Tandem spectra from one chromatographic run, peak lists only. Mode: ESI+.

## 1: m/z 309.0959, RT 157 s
51.9051:6 72.0811:19 84.0808:11 86.0966:22 116.0708:10 121.0648:12 126.1280:15 147.0437:8 166.0858:9 188.0714:10 193.8793:8 203.9342:8 217.8445:9 309.0959:100

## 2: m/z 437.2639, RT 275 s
60.0786:6 77.9350:6 90.9768:8 91.8895:11 95.0856:11 100.0310:7 109.1013:9 138.8947:7 165.0102:7 165.1713:6 183.1743:10 186.9125:11 210.1844:7 247.7192:7 296.9017:8 321.7574:8 322.7292:6 437.2640:100

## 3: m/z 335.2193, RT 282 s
72.9123:2 72.9591:2 73.9191:2 82.0509:2 86.0965:4 90.9766:3 97.0650:2 111.0806:3 118.8588:2 123.0805:3 136.0528:3 176.1437:3 206.0333:2 268.0927:2 306.3727:2 324.2572:2 330.1917:2 335.2195:100

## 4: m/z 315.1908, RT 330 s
57.0703:1 69.0701:2 81.0699:2 87.0440:2 91.8896:3 95.0856:4 97.1012:2 107.9842:1 109.1014:2 111.1169:3 121.1014:2 123.0803:1 135.1170:1 136.9110:1 149.0601:4 269.2475:2 279.2318:2 315.1907:100

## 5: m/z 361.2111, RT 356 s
57.0704:19 69.0702:17 81.0700:15 95.0856:22 97.0649:21 97.1013:25 98.1047:11 99.0441:13 119.0858:33 121.1016:16 123.1172:13 131.0243:12 247.2435:12 293.8586:11 295.2657:11 319.2245:20 320.2283:12 361.2115:100

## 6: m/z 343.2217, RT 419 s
59.9569:3 67.0547:3 95.0854:4 97.0649:3 105.0337:3 107.9667:4 109.1014:3 121.1013:3 123.0419:4 123.0806:3 125.0960:4 133.0863:4 155.1260:3 163.0755:3 166.1773:3 169.0859:3 178.9634:2 343.2222:100
